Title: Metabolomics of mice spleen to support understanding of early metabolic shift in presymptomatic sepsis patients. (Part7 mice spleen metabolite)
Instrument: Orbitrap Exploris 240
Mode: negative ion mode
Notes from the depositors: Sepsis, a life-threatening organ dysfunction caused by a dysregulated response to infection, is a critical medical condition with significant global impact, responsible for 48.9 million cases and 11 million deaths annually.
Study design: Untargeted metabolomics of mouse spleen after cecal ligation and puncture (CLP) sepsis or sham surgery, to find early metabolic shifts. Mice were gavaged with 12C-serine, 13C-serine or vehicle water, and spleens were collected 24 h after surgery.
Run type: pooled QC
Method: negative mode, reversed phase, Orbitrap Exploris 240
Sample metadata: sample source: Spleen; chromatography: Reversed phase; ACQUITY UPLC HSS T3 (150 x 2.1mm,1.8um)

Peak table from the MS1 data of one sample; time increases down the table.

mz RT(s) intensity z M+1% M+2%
366.015 368 1.6e5 - - -
351.024 368 1.1e5 - - -
315.118 368 9.2e4 - - -
523.263 369 4.3e5 - - -
274.120 369 4.0e5 - - -
358.198 369 3.7e5 - - -
394.199 369 1.8e5 - - -
463.259 369 9.5e4 - - -
355.199 369 5.7e4 - - -
300.193 369 5.0e5 - - -
464.165 369 4.8e5 - - -
405.027 369 3.9e5 1 22 -
349.013 369 3.9e5 - - -
386.149 369 3.8e5 - - -
374.097 369 3.6e5 - - -
328.092 369 3.6e5 - - -
360.029 369 3.6e5 - - -
629.316 369 3.2e5 - - -
348.005 369 2.7e5 - - -
245.114 369 2.6e5 - - -
376.188 369 2.5e5 1 31 -
396.178 369 2.3e5 - - -
286.177 369 2.3e5 - - -
401.032 369 2.0e5 - - -
563.111 369 1.8e5 - - -
414.186 369 1.4e5 - - -
271.070 369 1.4e5 - - -
394.998 369 1.3e5 - - -
364.188 369 1.3e5 - - -
350.000 369 1.3e5 - - -
431.288 369 1.2e5 - - -
385.977 369 8.8e4 - - -
336.170 369 8.2e4 - - -
471.208 369 7.9e4 - - -
505.959 369 7.2e4 - - -
318.147 369 6.7e4 - - -
312.193 369 6.7e4 - - -
428.017 369 6.4e4 - - -
157.931 369 6.4e4 - - -
374.078 370 3.4e5 1 30 -
371.230 370 2.8e5 1 12 -
385.257 370 1.8e5 - - -
416.194 370 1.7e5 - - -
372.214 370 1.7e5 - - -
329.081 370 1.6e5 - - -
343.149 370 1.4e5 - - -
370.084 370 1.4e5 - - -
457.304 370 1.4e5 - - -
319.052 370 1.2e5 - - -
297.143 370 1.0e5 - - -
407.207 370 1.0e5 - - -
554.263 370 1.0e5 - - -
338.984 370 9.9e4 - - -
485.224 370 9.8e4 - - -
366.215 370 8.6e4 - - -
230.153 370 8.0e4 - - -
357.025 370 7.0e4 - - -
443.176 370 6.3e4 - - -
417.000 370 6.3e4 - - -
420.218 371 5.2e5 - - -
346.210 371 3.1e5 - - -
300.204 371 2.1e5 - - -
403.183 371 1.6e5 - - -
451.168 371 1.4e5 - - -
573.754 371 1.3e5 - - -
402.149 371 1.1e5 - - -
324.134 371 1.1e5 - - -
145.051 371 1.0e5 - - -
355.028 371 1.0e5 - - -
669.337 371 6.3e4 - - -
142.051 371 4.1e5 - - -
148.044 371 4.1e5 - - -
465.272 371 2.3e5 - - -
713.375 371 1.9e5 - - -
849.447 371 1.6e5 - - -
526.231 371 1.4e5 1 28 -
315.927 371 1.2e5 - - -
782.406 371 1.1e5 1 33 45
279.950 371 1.1e5 - - -
330.983 371 9.1e4 - - -
304.048 371 9.0e4 - - -
336.157 371 8.7e4 - - -
317.924 371 8.6e4 - - -
234.061 371 8.6e4 - - -
334.977 371 6.9e4 - - -
426.171 372 5.0e5 - - -
554.147 372 4.0e5 - - -
471.225 372 4.0e5 - - -
335.034 372 3.4e5 - - -
590.124 372 3.1e5 - - -
370.002 372 2.8e5 1 15 34
325.005 372 2.2e5 - - -
117.056 372 2.2e5 - - -
620.135 372 1.6e5 - - -
303.096 372 1.6e5 - - -
376.037 372 1.5e5 - - -
360.982 372 1.5e5 - - -
432.153 372 1.4e5 - - -
525.088 372 1.3e5 - - -
523.218 372 1.3e5 - - -
493.234 372 1.1e5 - - -
524.136 372 1.1e5 - - -
289.979 372 1.1e5 - - -
538.235 372 1.1e5 - - -
328.116 372 1.1e5 - - -
480.964 372 1.0e5 - - -
362.979 372 9.5e4 - - -
359.974 372 9.0e4 - - -
327.002 372 8.9e4 - - -
360.042 372 8.3e4 - - -
349.102 372 8.2e4 - - -
371.084 372 7.8e4 - - -
494.273 372 7.4e4 - - -
236.106 372 7.3e4 - - -
334.026 372 6.4e4 - - -
971.503 372 6.1e4 2 138 -
538.289 372 4.3e5 - - -
399.189 372 4.1e5 1 16 -
354.008 372 3.2e5 - - -
365.044 372 3.0e5 1 24 45
584.158 372 2.7e5 - - -
355.015 372 2.1e5 1 14 36
259.130 372 2.1e5 - - -
333.107 372 1.9e5 - - -
484.197 372 1.5e5 - - -
568.300 372 1.4e5 - - -
746.421 372 1.3e5 - - -
390.992 372 1.3e5 - - -
562.214 372 1.2e5 - - -
511.216 372 1.2e5 - - -
356.005 372 1.1e5 - - -
463.218 372 1.1e5 - - -
389.984 372 9.9e4 - - -
542.283 372 9.7e4 - - -
433.032 372 9.4e4 - - -
392.989 372 7.4e4 - - -
636.338 372 7.3e4 - - -
401.094 372 6.3e4 - - -
350.097 372 6.2e4 - - -
308.138 372 5.9e4 - - -
391.981 372 5.9e4 - - -
351.078 372 5.7e4 - - -
129.056 373 3.2e5 - - -
392.183 373 3.0e5 1 19 -
386.155 373 2.9e5 - - -
316.152 373 2.5e5 1 14 -
514.214 373 1.9e5 - - -
416.165 373 1.7e5 - - -
436.197 373 1.6e5 - - -
747.369 373 1.3e5 - - -
338.149 373 1.3e5 - - -
380.146 373 1.1e5 - - -
400.220 373 9.1e4 - - -
601.768 373 7.0e4 - - -
438.194 373 5.5e4 - - -
330.167 374 1.2e5 - - -
112.988 374 9.8e4 - - -
501.218 374 3.6e5 - - -
790.390 374 3.2e5 1 51 12
180.900 374 2.6e5 - - -
135.902 374 2.3e5 - - -
423.202 374 2.1e5 1 21 31
302.172 374 1.3e5 - - -
331.141 374 1.3e5 - - -
450.221 374 1.3e5 - - -
387.225 374 9.9e4 - - -
373.209 374 9.8e4 - - -
372.133 374 7.9e4 - - -
433.231 374 7.3e4 - - -
450.149 374 5.8e4 - - -
444.197 375 3.0e5 - - -
225.897 375 2.7e5 - - -
366.180 375 2.6e5 - - -
322.141 375 2.0e5 - - -
406.050 375 1.4e5 - - -
498.342 375 1.4e5 - - -
312.193 375 1.1e5 - - -
375.121 375 9.3e4 - - -
376.209 375 9.2e4 - - -
460.192 375 8.7e4 - - -
387.189 375 8.5e4 - - -
368.177 375 8.2e4 - - -
400.134 375 7.5e4 - - -
322.118 375 7.4e4 - - -
391.199 375 7.3e4 1 35 -
396.021 375 6.9e4 - - -
382.175 375 6.8e4 - - -
347.033 375 6.6e4 - - -
436.134 375 5.8e4 - - -
127.870 375 5.6e4 - - -
341.183 376 1.8e5 1 18 -
389.183 376 1.1e5 - - -
275.104 376 8.6e4 - - -
407.107 376 8.4e4 - - -
392.031 376 7.8e4 - - -
553.300 376 7.7e4 - - -
315.096 376 7.6e4 - - -
306.092 376 5.5e4 - - -
538.300 376 4.6e5 1 25 -
805.925 376 2.1e5 2 85 -
458.299 376 1.6e5 - - -
814.349 376 1.6e5 1 42 -
525.268 376 1.6e5 - - -
158.082 376 7.7e4 - - -
429.236 376 7.5e4 - - -
164.072 377 1.9e5 - - -
393.092 377 1.7e5 - - -
301.081 377 1.4e5 - - -
379.023 377 1.1e5 - - -
644.306 377 9.7e4 - - -
378.015 377 9.5e4 - - -
513.341 377 7.5e4 - - -
672.364 377 7.4e4 - - -
605.295 377 6.9e4 - - -
314.172 377 6.6e4 - - -
344.219 378 4.7e5 - - -
372.214 378 3.0e5 - - -
358.198 378 2.3e5 - - -
311.943 378 2.2e5 - - -
414.186 378 1.5e5 - - -
387.139 378 1.0e5 - - -
820.433 378 9.7e4 - - -
332.165 378 8.6e4 - - -
301.914 378 7.3e4 - - -
503.309 378 1.5e5 - - -
336.170 378 1.2e5 - - -
428.288 378 1.2e5 - - -
450.095 378 8.3e4 - - -
300.193 379 4.9e5 1 13 -
355.028 379 3.2e5 1 13 56
354.021 379 3.1e5 - - -
370.084 379 2.4e5 1 24 77
556.241 379 2.1e5 - - -
346.198 379 2.0e5 - - -
356.018 379 1.7e5 - - -
321.049 379 1.7e5 - - -
265.133 379 1.7e5 - - -
298.177 379 1.3e5 - - -
529.283 379 1.2e5 - - -
690.404 379 9.9e4 - - -
517.236 379 9.7e4 - - -
556.299 379 9.3e4 - - -
203.087 379 9.1e4 - - -
112.988 379 7.9e4 - - -
713.439 379 7.5e4 - - -
581.226 379 7.5e4 - - -
203.074 379 6.8e4 - - -
407.193 379 6.6e4 - - -
487.011 379 5.5e4 - - -
481.301 380 4.7e5 - - -
230.153 380 4.4e5 - - -
523.314 380 3.2e5 - - -
512.230 380 3.0e5 - - -
185.166 380 2.6e5 - - -
345.125 380 2.4e5 - - -
475.011 380 2.3e5 - - -
397.068 380 2.2e5 1 32 -
536.310 380 2.1e5 - - -
274.120 380 1.9e5 - - -
365.130 380 1.8e5 - - -
314.134 380 1.3e5 - - -
359.114 380 1.2e5 - - -
740.399 380 1.2e5 1 54 -
342.122 380 1.0e5 - - -
626.224 380 9.0e4 - - -
480.207 380 8.4e4 - - -
571.214 380 8.1e4 - - -
255.152 380 7.8e4 - - -
415.220 380 7.8e4 - - -
465.055 380 7.7e4 - - -
546.212 380 7.6e4 - - -
352.151 380 7.4e4 - - -
333.077 380 6.0e4 - - -
358.083 380 6.0e4 - - -
327.085 380 5.8e4 - - -
433.044 380 5.6e4 - - -
287.114 380 5.6e4 - - -
727.336 380 3.6e5 2 75 -
328.073 380 2.6e5 - - -
314.209 380 2.3e5 - - -
544.372 380 1.5e5 - - -
359.173 380 1.1e5 - - -
596.305 380 9.3e4 - - -
387.056 380 8.2e4 - - -
318.044 380 7.7e4 - - -
442.065 380 7.6e4 - - -
362.054 380 7.4e4 - - -
621.362 380 6.5e4 - - -
542.999 380 5.9e4 - - -
290.115 381 4.8e5 - - -
834.402 381 2.2e5 2 90 -
859.444 381 1.7e5 2 94 -
476.216 381 6.3e4 - - -
383.230 381 5.7e4 - - -
438.073 381 5.4e4 - - -
165.019 382 3.6e5 1 9 -
691.817 382 2.8e5 2 69 -
505.192 382 2.3e5 - - -
427.176 382 1.5e5 - - -
121.029 382 1.5e5 - - -
454.195 382 1.1e5 - - -
380.183 382 7.1e4 - - -
408.063 382 3.0e5 1 18 -
398.034 382 1.8e5 - - -
625.819 382 1.8e5 2 76 -
493.304 382 1.3e5 - - -
259.130 382 1.1e5 - - -
691.393 382 7.4e4 - - -
400.031 382 5.5e4 - - -
595.271 383 2.8e5 1 30 -
648.301 383 2.6e5 2 66 -
331.141 383 2.4e5 - - -
755.367 383 2.3e5 2 86 -
517.255 383 2.1e5 1 29 48
260.104 383 2.0e5 - - -
527.286 383 1.7e5 - - -
481.279 383 1.7e5 - - -
402.178 383 1.6e5 - - -
544.274 383 1.2e5 1 46 -
679.822 383 1.2e5 2 59 -
528.268 383 1.2e5 - - -
762.429 383 1.0e5 - - -
353.036 383 9.0e4 - - -
363.065 383 8.2e4 - - -
485.224 383 7.3e4 - - -
833.467 383 6.9e4 - - -
364.188 384 3.3e5 1 22 63
444.197 384 3.0e5 1 20 -
346.181 384 1.4e5 - - -
376.209 384 9.4e4 - - -
401.204 384 9.0e4 - - -
803.366 384 6.5e4 2 86 -
293.114 384 3.9e5 1 15 -
709.859 384 3.7e5 2 71 -
261.088 384 3.5e5 - - -
344.219 384 2.5e5 1 16 -
772.845 384 1.3e5 2 86 -
473.208 384 8.0e4 - - -
368.177 384 7.5e4 - - -
407.107 384 6.2e4 - - -
393.199 384 6.1e4 - - -
690.347 385 2.2e5 1 37 -
419.042 385 2.1e5 - - -
336.106 385 1.4e5 - - -
375.121 385 1.3e5 - - -
374.045 385 1.2e5 - - -
409.013 385 1.1e5 - - -
540.262 385 1.0e5 - - -
366.011 385 9.0e4 - - -
376.040 385 7.1e4 1 24 -
342.106 385 7.1e4 - - -
507.286 385 6.7e4 - - -
442.032 385 5.8e4 - - -
304.130 386 3.7e5 1 15 -
406.050 386 2.1e5 - - -
396.022 386 1.6e5 - - -
483.207 386 8.3e4 - - -
778.459 386 1.8e5 1 46 -
651.303 386 1.5e5 2 65 -
555.286 386 1.2e5 - - -
407.144 387 5.0e5 1 19 -
788.935 387 4.0e5 2 101 -
438.073 387 3.0e5 - - -
715.824 387 2.7e5 2 93 -
383.047 387 2.5e5 - - -
393.076 387 2.4e5 - - -
361.138 387 1.7e5 - - -
428.045 387 1.4e5 - - -
300.136 387 1.3e5 - - -
461.063 387 8.2e4 - - -
418.016 387 7.1e4 - - -
330.204 388 4.0e5 - - -
332.125 388 3.2e5 - - -
584.255 388 1.7e5 - - -
761.386 388 1.6e5 1 36 -
232.119 388 9.2e4 - - -
419.241 388 7.2e4 - - -
146.082 388 6.2e4 - - -
350.185 388 5.4e4 - - -
314.209 388 4.7e5 1 13 -
213.964 388 1.7e5 - - -
428.202 388 1.3e5 - - -
427.220 388 1.1e5 - - -
734.839 388 5.6e4 2 101 -
388.094 389 3.8e5 1 16 -
378.065 389 1.9e5 - - -
890.978 389 1.8e5 2 96 -
322.141 389 1.8e5 - - -
436.134 389 1.6e5 - - -
848.418 389 1.3e5 2 97 -
343.096 389 1.2e5 - - -
358.118 389 9.9e4 - - -
369.044 389 9.0e4 - - -
333.068 389 8.6e4 - - -
357.214 389 8.2e4 - - -
348.158 389 7.9e4 - - -
476.168 389 5.9e4 - - -
357.164 389 5.6e4 - - -
505.307 390 1.8e5 - - -
395.161 390 1.2e5 - - -
